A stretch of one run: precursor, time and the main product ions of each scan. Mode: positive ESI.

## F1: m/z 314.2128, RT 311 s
85.0291 = 7.7%, 107.0220 = 7.9%, 130.0696 = 6.2%, 133.0598 = 5.7%, 146.0596 = 14.5%, 147.0680 = 6.6%, 154.0631 = 6.2%, 158.0659 = 7.0%, 159.0687 = 14.3%, 160.0459 = 5.9%, 161.0797 = 5.9%, 172.0773 = 15.4%, 173.0151 = 5.9%, 175.0636 = 44.2%, 186.0458 = 9.9%, 188.0726 = 31.9%, 189.0574 = 6.2%, 198.0577 = 5.9%, 200.0829 = 8.1%, 201.0923 = 5.7%, 202.1002 = 7.9%, 203.0638 = 11.9%, 209.0851 = 9.4%, 213.1169 = 7.7%, 217.0431 = 5.9%, 221.0334 = 6.6%, 224.1358 = 8.3%, 227.0957 = 12.3%, 231.0570 = 5.7%, 243.0586 = 8.1%, 245.1055 = 19.6%, 254.1534 = 7.3%, 263.1164 = 11.0%, 299.0765 = 6.4%, 312.2039 = 10.3%, 314.2164 = 100.0%

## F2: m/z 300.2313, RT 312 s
85.0291 = 3.2%, 115.9921 = 4.5%, 130.0624 = 5.4%, 143.0716 = 3.2%, 158.0604 = 2.9%, 159.0682 = 23.4%, 168.0831 = 3.8%, 172.0757 = 11.6%, 175.0526 = 2.2%, 184.0761 = 17.4%, 185.0855 = 5.4%, 186.0896 = 2.8%, 188.0683 = 3.5%, 199.1177 = 2.4%, 214.0858 = 4.0%, 225.0420 = 2.4%, 245.1027 = 3.8%, 298.2167 = 38.0%, 300.2340 = 100.0%

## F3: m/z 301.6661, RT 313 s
71.0834 = 40.0%, 137.0744 = 24.5%, 146.0602 = 58.9%, 159.0690 = 100.0%, 163.1000 = 37.8%, 172.0744 = 31.1%, 176.0715 = 33.3%, 184.0771 = 35.6%, 187.1076 = 30.0%, 196.2137 = 35.6%, 200.0808 = 32.2%, 200.8750 = 42.2%, 202.0961 = 34.4%, 229.1035 = 21.1%, 244.1425 = 22.2%, 260.1631 = 24.5%, 299.2127 = 20.0%

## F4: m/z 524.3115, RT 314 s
71.0512 = 7.7%, 73.0311 = 9.6%, 85.0270 = 26.9%, 153.1276 = 22.4%, 164.0947 = 8.7%, 169.0450 = 23.7%, 171.1383 = 16.0%, 173.0147 = 7.4%, 191.0252 = 7.7%, 203.0174 = 11.5%, 211.1318 = 63.1%, 221.0382 = 10.6%, 222.9133 = 7.7%, 223.2179 = 8.0%, 227.0965 = 8.7%, 231.0953 = 8.7%, 245.0373 = 15.1%, 245.1095 = 17.6%, 252.1549 = 8.3%, 263.0505 = 9.9%, 263.1237 = 11.2%, 286.1558 = 9.9%, 287.1163 = 8.3%, 290.1536 = 12.8%, 291.1482 = 11.2%, 301.1739 = 7.7%, 305.1185 = 9.6%, 313.1226 = 10.3%, 317.1282 = 16.3%, 329.1119 = 9.6%, 355.2079 = 9.9%, 357.1873 = 100.0%, 381.2597 = 53.9%, 415.2345 = 8.7%, 433.2558 = 9.0%, 465.2471 = 8.3%

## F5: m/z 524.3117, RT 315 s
129.0535 = 9.6%, 135.0001 = 5.7%, 135.1094 = 6.9%, 153.1272 = 26.9%, 154.1289 = 9.6%, 158.9989 = 5.9%, 160.0051 = 6.3%, 169.0530 = 10.0%, 171.1386 = 15.4%, 177.0114 = 8.1%, 187.0597 = 7.2%, 189.1442 = 5.7%, 191.0163 = 8.0%, 203.0274 = 6.1%, 210.0844 = 6.1%, 211.1315 = 68.5%, 221.0262 = 8.3%, 221.1086 = 7.2%, 245.1039 = 16.7%, 246.1002 = 8.7%, 263.1131 = 18.3%, 286.2850 = 6.1%, 287.1252 = 13.5%, 309.1125 = 6.3%, 317.1292 = 15.2%, 319.1442 = 7.4%, 331.1453 = 12.0%, 335.1452 = 8.9%, 347.1317 = 9.3%, 357.1889 = 85.0%, 373.1482 = 7.0%, 381.2580 = 100.0%, 391.1565 = 14.8%, 409.1703 = 26.5%, 415.2397 = 9.3%, 433.2798 = 9.1%

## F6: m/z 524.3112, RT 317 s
71.0514 = 7.6%, 84.0563 = 7.6%, 109.0959 = 8.3%, 127.0345 = 7.8%, 135.1139 = 8.5%, 153.1293 = 35.4%, 169.0457 = 12.1%, 171.1408 = 26.9%, 177.0012 = 11.7%, 183.1103 = 7.2%, 187.0606 = 17.3%, 189.0049 = 9.9%, 207.0141 = 10.3%, 209.0885 = 9.0%, 211.1314 = 87.6%, 221.0336 = 9.2%, 221.1089 = 10.1%, 227.0979 = 11.2%, 245.0395 = 8.3%, 263.0486 = 8.7%, 263.1145 = 17.3%, 269.1152 = 15.5%, 281.1241 = 9.0%, 287.1144 = 14.6%, 290.9206 = 7.6%, 299.1099 = 13.2%, 305.1340 = 20.6%, 329.1341 = 14.4%, 335.1371 = 13.7%, 355.2134 = 10.3%, 357.1898 = 100.0%, 381.2619 = 87.6%, 382.2669 = 8.3%, 409.1787 = 12.1%, 433.2500 = 7.8%, 479.2802 = 7.6%

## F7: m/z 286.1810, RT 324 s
130.0696 = 7.4%, 133.0524 = 3.6%, 144.0415 = 3.8%, 146.0657 = 4.9%, 147.0655 = 5.7%, 167.0723 = 3.6%, 172.0772 = 3.9%, 174.0562 = 2.9%, 175.0645 = 49.2%, 176.0694 = 10.8%, 184.0735 = 4.2%, 186.0573 = 90.0%, 187.0535 = 7.3%, 188.0752 = 30.4%, 189.0765 = 12.2%, 189.9435 = 2.9%, 192.0665 = 5.2%, 200.0714 = 9.7%, 201.0741 = 7.6%, 202.0927 = 11.3%, 203.0948 = 2.8%, 204.1043 = 2.8%, 214.0910 = 3.6%, 216.1143 = 2.7%, 219.0949 = 2.8%, 224.1430 = 4.2%, 241.1395 = 2.9%, 269.3210 = 2.7%, 271.0183 = 4.9%, 284.3286 = 6.2%, 286.1802 = 100.0%

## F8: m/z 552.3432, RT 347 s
85.0251 = 12.1%, 92.9884 = 12.5%, 115.0806 = 8.9%, 171.0583 = 10.5%, 171.1417 = 9.3%, 181.1570 = 9.3%, 182.9890 = 12.5%, 187.0564 = 19.5%, 201.1822 = 16.7%, 203.0217 = 10.1%, 211.1266 = 74.7%, 229.2095 = 13.2%, 231.1533 = 10.5%, 235.1046 = 11.7%, 237.1321 = 10.5%, 239.1638 = 19.1%, 249.1174 = 9.3%, 263.0393 = 28.0%, 275.2843 = 10.5%, 287.1161 = 18.3%, 292.1604 = 9.3%, 299.1308 = 11.3%, 304.1790 = 11.3%, 309.1574 = 8.9%, 311.2005 = 9.3%, 313.1263 = 16.0%, 331.1432 = 16.0%, 340.3112 = 12.8%, 343.1982 = 10.9%, 357.1860 = 100.0%, 375.2040 = 8.9%, 383.2474 = 9.3%, 385.2221 = 56.8%, 409.2921 = 63.8%, 451.2611 = 13.2%, 461.2779 = 12.8%

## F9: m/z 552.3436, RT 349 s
86.0309 = 9.6%, 95.0775 = 11.6%, 107.0811 = 9.9%, 129.0516 = 22.5%, 187.0639 = 12.2%, 193.0391 = 10.9%, 199.1621 = 13.6%, 203.0217 = 25.2%, 211.1302 = 100.0%, 239.1675 = 36.1%, 255.1264 = 25.8%, 263.0497 = 31.4%, 273.1432 = 14.9%, 283.1446 = 11.6%, 287.1270 = 19.5%, 288.1107 = 9.6%, 291.1465 = 9.6%, 303.2015 = 12.2%, 304.1679 = 11.9%, 304.6684 = 10.6%, 305.1247 = 11.9%, 309.1462 = 9.9%, 313.1151 = 10.6%, 317.1206 = 9.9%, 329.1280 = 16.2%, 340.3230 = 14.9%, 347.1479 = 13.9%, 357.1876 = 71.5%, 373.1573 = 10.9%, 385.2162 = 39.7%, 386.2231 = 10.9%, 392.1331 = 11.6%, 409.2922 = 98.7%, 410.3004 = 16.9%, 443.2644 = 21.9%, 536.3824 = 9.6%

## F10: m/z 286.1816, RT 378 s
115.0398 = 9.2%, 116.0470 = 10.7%, 130.0696 = 12.0%, 146.0560 = 7.4%, 159.0653 = 16.6%, 174.0581 = 17.8%, 175.0633 = 82.5%, 186.0543 = 45.7%, 187.0643 = 6.4%, 188.0704 = 23.9%, 191.0784 = 11.0%, 200.0721 = 17.8%, 201.0742 = 8.3%, 202.0878 = 7.4%, 203.0948 = 6.4%, 212.0852 = 6.1%, 231.1151 = 7.1%, 258.1831 = 9.5%, 271.1968 = 8.9%, 273.2159 = 8.0%, 284.1865 = 6.1%, 284.3369 = 6.1%, 286.1844 = 100.0%

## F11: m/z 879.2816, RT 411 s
116.0554 = 7.2%, 128.1430 = 4.4%, 172.1144 = 24.6%, 286.0443 = 9.0%, 287.0410 = 2.7%, 288.0354 = 2.7%, 304.3018 = 2.6%, 361.1885 = 2.9%, 424.4426 = 2.7%, 447.3167 = 3.3%, 470.8695 = 2.0%, 471.1049 = 100.0%, 471.6859 = 2.0%, 472.1049 = 37.1%, 473.1017 = 55.9%, 474.1060 = 6.7%, 475.1038 = 6.1%, 478.2892 = 2.6%, 511.0906 = 2.6%, 656.3867 = 2.6%, 718.2514 = 3.1%

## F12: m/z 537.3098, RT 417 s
148.0775 = 8.5%, 225.0976 = 4.2%, 258.1515 = 4.7%, 286.1770 = 5.4%, 292.0730 = 4.7%, 298.2272 = 4.7%, 463.2139 = 10.0%, 478.4273 = 4.2%, 533.8285 = 6.5%, 535.3195 = 7.4%, 535.4522 = 4.5%, 537.3071 = 100.0%

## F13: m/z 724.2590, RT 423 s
151.1492 = 2.9%, 162.9207 = 3.2%, 223.0461 = 5.7%, 333.0291 = 8.5%, 344.0247 = 3.2%, 359.0472 = 5.6%, 360.0616 = 4.4%, 361.0382 = 4.2%, 381.0662 = 3.4%, 399.0716 = 5.6%, 405.1001 = 3.1%, 415.1104 = 7.6%, 416.1221 = 4.6%, 417.1084 = 5.2%, 433.1197 = 4.7%, 435.1153 = 5.2%, 480.0737 = 3.2%, 480.8701 = 3.0%, 549.2271 = 4.3%, 550.2239 = 3.0%, 579.5403 = 3.3%, 581.2142 = 4.9%, 611.1404 = 4.4%, 627.1624 = 5.1%, 629.1528 = 5.1%, 667.2008 = 14.7%, 668.2057 = 6.4%, 669.1990 = 9.6%, 670.2069 = 6.1%, 683.2342 = 100.0%, 684.2388 = 26.8%, 685.2272 = 47.9%, 685.4324 = 3.5%, 686.2322 = 13.1%, 701.2242 = 4.8%, 720.6085 = 3.4%

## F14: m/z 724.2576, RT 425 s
189.0213 = 2.6%, 279.1136 = 7.3%, 281.1105 = 2.3%, 302.9898 = 3.6%, 333.0336 = 5.2%, 334.0351 = 2.8%, 356.9715 = 2.1%, 359.0484 = 4.7%, 361.0461 = 5.6%, 362.0475 = 2.1%, 367.0682 = 2.3%, 377.0449 = 2.4%, 379.0486 = 4.9%, 383.0538 = 2.5%, 399.0778 = 4.9%, 415.1079 = 9.6%, 416.1124 = 3.0%, 417.1016 = 2.6%, 433.1154 = 4.9%, 493.1460 = 2.8%, 540.1371 = 2.4%, 549.2173 = 2.4%, 627.1685 = 5.1%, 628.1750 = 2.8%, 630.1916 = 2.6%, 667.1973 = 13.2%, 668.2142 = 2.8%, 669.2022 = 9.4%, 670.2061 = 4.2%, 675.7123 = 2.2%, 683.2334 = 100.0%, 684.2325 = 43.3%, 685.2272 = 56.5%, 686.2197 = 9.3%, 702.2186 = 3.1%, 721.3582 = 3.7%

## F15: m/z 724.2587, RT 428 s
241.1974 = 2.9%, 263.0908 = 2.6%, 279.1154 = 2.0%, 280.1120 = 2.3%, 289.2909 = 1.8%, 329.2318 = 1.7%, 341.0168 = 1.8%, 349.0560 = 1.7%, 359.0457 = 12.1%, 361.0362 = 2.5%, 369.0758 = 3.9%, 382.0670 = 1.8%, 399.0827 = 6.0%, 401.0692 = 2.2%, 414.2085 = 2.1%, 415.1140 = 4.0%, 417.1174 = 2.6%, 431.0991 = 2.0%, 433.1145 = 6.3%, 435.0919 = 2.3%, 493.1664 = 3.7%, 532.1534 = 1.7%, 549.2068 = 3.9%, 573.1235 = 1.8%, 627.1660 = 4.9%, 628.1729 = 2.1%, 629.1666 = 2.1%, 656.2054 = 2.0%, 667.1996 = 9.7%, 668.2012 = 3.9%, 669.1971 = 4.4%, 683.2317 = 100.0%, 684.2337 = 30.9%, 685.2296 = 42.2%, 686.2315 = 7.1%, 701.2214 = 2.3%

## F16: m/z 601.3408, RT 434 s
174.0638 = 2.9%, 177.1638 = 3.8%, 187.0373 = 4.1%, 283.2726 = 2.9%, 286.1766 = 3.0%, 288.1910 = 3.7%, 350.3667 = 3.7%, 416.2341 = 3.7%, 420.9680 = 4.1%, 440.2385 = 3.8%, 478.2733 = 2.9%, 502.2932 = 6.9%, 535.4072 = 3.0%, 563.2523 = 3.4%, 598.3903 = 3.7%, 599.3364 = 12.6%, 601.3394 = 100.0%

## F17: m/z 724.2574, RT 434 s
137.1337 = 4.8%, 164.0161 = 7.7%, 215.1305 = 6.5%, 227.2061 = 8.4%, 236.1706 = 7.2%, 241.2043 = 5.7%, 260.1624 = 5.5%, 273.0672 = 5.0%, 279.1096 = 7.2%, 288.2182 = 7.4%, 289.1821 = 7.9%, 333.0179 = 11.0%, 335.0559 = 8.9%, 337.1078 = 5.0%, 359.0461 = 5.0%, 361.0361 = 6.9%, 369.1163 = 7.2%, 370.0721 = 6.5%, 399.0542 = 5.7%, 401.0686 = 6.2%, 415.0987 = 6.7%, 418.1088 = 6.2%, 531.1533 = 6.2%, 603.2552 = 6.2%, 628.1405 = 6.0%, 662.8176 = 7.4%, 667.1992 = 15.8%, 668.2037 = 11.5%, 669.1902 = 8.6%, 683.2270 = 100.0%, 684.2303 = 27.0%, 685.2214 = 39.2%, 685.4216 = 20.8%, 686.2321 = 12.2%, 686.4467 = 6.0%, 687.1936 = 5.3%

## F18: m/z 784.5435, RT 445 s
72.0809 = 4.7%, 122.0966 = 100.0%, 123.0953 = 34.3%, 124.0842 = 9.1%, 125.0874 = 4.7%, 344.2968 = 3.3%, 452.8327 = 5.2%, 475.9766 = 3.3%, 495.2658 = 10.4%, 496.2666 = 5.7%, 502.5081 = 3.5%, 551.3304 = 12.0%, 552.3307 = 3.0%, 607.3745 = 7.2%, 608.3967 = 5.3%, 663.4396 = 5.2%, 664.4669 = 8.0%

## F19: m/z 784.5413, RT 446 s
107.0750 = 7.9%, 122.0992 = 100.0%, 123.0966 = 21.9%, 124.0888 = 11.5%, 125.0882 = 3.6%, 330.1828 = 3.6%, 422.4241 = 2.7%, 437.3177 = 3.5%, 440.2151 = 3.3%, 495.2652 = 11.3%, 496.2581 = 3.9%, 551.3303 = 7.6%, 552.3295 = 4.1%, 553.3165 = 4.1%, 607.3951 = 11.9%, 663.4373 = 4.8%, 664.4577 = 3.5%

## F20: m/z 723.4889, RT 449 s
150.1328 = 1.4%, 307.1040 = 1.2%, 383.1388 = 2.7%, 415.1188 = 1.1%, 439.2035 = 9.4%, 440.2119 = 2.6%, 495.2649 = 14.9%, 496.2669 = 5.7%, 497.2590 = 1.1%, 551.3297 = 9.5%, 552.3257 = 2.3%, 553.3454 = 1.7%, 579.5585 = 1.1%, 607.3897 = 8.0%, 608.3989 = 3.1%, 654.3154 = 1.2%, 663.4626 = 5.4%, 664.4655 = 1.3%, 685.4393 = 100.0%, 686.4384 = 15.8%, 687.4407 = 2.5%, 687.7490 = 1.5%, 703.4554 = 3.6%

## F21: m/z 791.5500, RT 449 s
94.0427 = 5.7%, 123.0998 = 4.6%, 124.0919 = 7.0%, 129.1049 = 100.0%, 130.1118 = 15.7%, 130.1597 = 69.5%, 131.1697 = 5.2%, 288.1982 = 7.0%, 495.2637 = 6.8%, 496.2714 = 7.0%, 552.3198 = 3.1%, 625.2800 = 5.7%, 664.4559 = 4.1%, 685.4307 = 5.7%

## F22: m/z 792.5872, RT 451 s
124.0894 = 8.5%, 128.1140 = 6.6%, 129.1060 = 100.0%, 130.1603 = 86.8%, 131.1494 = 5.4%, 134.0982 = 9.8%, 198.9762 = 6.0%, 223.0846 = 8.8%, 453.2132 = 7.9%, 497.2643 = 6.0%, 551.3064 = 10.4%, 685.4312 = 5.4%, 686.4437 = 6.0%, 752.3848 = 8.5%

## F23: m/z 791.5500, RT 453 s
123.1034 = 6.2%, 124.0918 = 9.9%, 129.1033 = 100.0%, 130.1039 = 11.5%, 130.1630 = 61.1%, 131.1112 = 8.2%, 131.1669 = 8.4%, 171.1505 = 4.4%, 288.1872 = 4.4%, 399.2217 = 4.2%, 439.1982 = 6.4%, 440.1964 = 4.9%, 441.1640 = 4.4%, 511.2496 = 6.2%, 608.3885 = 6.0%, 685.4466 = 3.8%, 686.4453 = 6.0%, 752.3867 = 5.5%

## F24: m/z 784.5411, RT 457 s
122.0992 = 100.0%, 123.0972 = 9.7%, 124.0853 = 16.8%, 146.9948 = 4.6%, 260.1546 = 3.7%, 286.1794 = 4.4%, 322.2400 = 3.7%, 471.3748 = 4.6%, 495.2686 = 11.7%, 496.2876 = 3.5%, 551.3287 = 11.0%, 607.3983 = 9.7%, 608.3977 = 3.4%, 663.4642 = 4.6%, 685.4555 = 7.1%

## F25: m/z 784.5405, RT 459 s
122.0983 = 100.0%, 123.1003 = 10.5%, 124.0878 = 6.2%, 153.0517 = 8.9%, 236.1221 = 6.6%, 327.1073 = 10.1%, 371.1528 = 6.2%, 383.2348 = 6.4%, 395.2062 = 7.6%, 440.1993 = 5.5%, 452.3042 = 7.6%, 495.2444 = 3.9%, 496.2806 = 12.6%, 497.2925 = 4.8%, 538.4214 = 4.6%, 551.3194 = 4.1%, 607.4011 = 8.7%, 608.3769 = 6.6%, 781.1887 = 4.6%

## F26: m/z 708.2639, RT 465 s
193.0043 = 2.9%, 271.0711 = 2.5%, 279.1163 = 4.7%, 299.0312 = 9.5%, 301.0199 = 5.9%, 317.0351 = 4.7%, 321.1412 = 2.8%, 333.0420 = 4.9%, 377.0472 = 2.6%, 383.0816 = 8.2%, 385.0799 = 2.7%, 409.1018 = 3.3%, 415.1132 = 7.6%, 417.1082 = 2.8%, 433.1193 = 11.4%, 435.1091 = 3.9%, 463.0589 = 3.2%, 479.0830 = 2.6%, 497.2233 = 2.9%, 533.2297 = 2.5%, 555.1161 = 2.9%, 589.2915 = 2.7%, 595.1387 = 3.5%, 611.1632 = 3.9%, 651.2039 = 21.5%, 652.2112 = 6.3%, 653.2013 = 4.5%, 654.1945 = 2.7%, 667.2377 = 100.0%, 668.2443 = 25.3%, 669.2330 = 35.1%, 670.2435 = 13.1%, 671.2160 = 4.9%, 685.2471 = 3.4%, 686.2419 = 2.6%, 687.2469 = 4.4%

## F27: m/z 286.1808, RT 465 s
133.0525 = 10.5%, 146.0620 = 23.6%, 147.0715 = 9.7%, 158.0525 = 13.2%, 159.0700 = 11.6%, 173.0823 = 15.9%, 174.0228 = 14.3%, 174.9995 = 8.1%, 175.0624 = 81.8%, 176.0805 = 10.5%, 186.0575 = 100.0%, 187.0602 = 20.2%, 188.0673 = 27.1%, 189.0798 = 9.7%, 192.0668 = 10.1%, 202.0880 = 39.1%, 214.0859 = 12.4%, 215.0757 = 14.0%, 222.9044 = 11.6%, 284.1331 = 8.1%, 286.1847 = 80.6%

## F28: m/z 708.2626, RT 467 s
148.1169 = 4.7%, 175.1176 = 5.2%, 177.1138 = 5.9%, 228.9305 = 4.2%, 231.1153 = 5.7%, 238.9424 = 4.2%, 293.0118 = 4.4%, 299.0224 = 6.4%, 315.0817 = 6.9%, 317.0410 = 6.7%, 333.0676 = 6.7%, 335.0693 = 5.5%, 361.0437 = 5.0%, 383.0910 = 9.9%, 384.1101 = 7.4%, 385.0821 = 5.2%, 399.0757 = 4.5%, 409.2178 = 4.5%, 411.0896 = 4.9%, 417.0951 = 9.9%, 419.1101 = 5.7%, 435.1335 = 6.2%, 445.0410 = 4.7%, 495.2699 = 9.2%, 620.5074 = 5.0%, 651.2075 = 14.6%, 652.2137 = 4.7%, 653.1945 = 6.9%, 667.2399 = 100.0%, 668.2452 = 30.0%, 669.2308 = 33.2%, 669.4625 = 5.0%, 670.2589 = 21.1%, 671.2147 = 5.2%, 687.2366 = 4.9%, 706.5165 = 7.7%

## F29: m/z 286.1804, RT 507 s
132.0545 = 3.7%, 146.0660 = 10.4%, 147.0705 = 3.9%, 158.0765 = 4.4%, 159.0718 = 6.6%, 160.0863 = 2.7%, 162.0521 = 2.7%, 170.0599 = 2.4%, 174.0611 = 7.7%, 175.0644 = 48.0%, 176.0716 = 3.9%, 184.0746 = 3.2%, 186.0561 = 55.0%, 187.0571 = 3.9%, 188.0721 = 21.3%, 198.0825 = 3.7%, 200.0723 = 10.9%, 202.0915 = 3.0%, 212.1040 = 3.3%, 214.1028 = 3.2%, 232.0951 = 4.9%, 284.1514 = 6.5%, 284.3156 = 3.3%, 286.1826 = 100.0%

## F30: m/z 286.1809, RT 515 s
175.0650 = 73.1%, 184.0770 = 26.0%, 186.0549 = 56.2%, 187.0639 = 12.0%, 188.0689 = 20.7%, 189.0744 = 11.1%, 190.0837 = 12.0%, 191.0781 = 14.4%, 198.0842 = 10.6%, 200.0741 = 9.1%, 202.0872 = 42.8%, 212.0941 = 14.9%, 213.0699 = 12.5%, 216.1138 = 13.5%, 226.1511 = 12.0%, 244.1624 = 15.9%, 284.3235 = 26.0%, 286.1826 = 100.0%

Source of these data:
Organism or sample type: Pseudomonas aeruginosa
MS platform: microTOF LC
Extract: ethyl acetate/methanol
Strain: PA14
Genotype: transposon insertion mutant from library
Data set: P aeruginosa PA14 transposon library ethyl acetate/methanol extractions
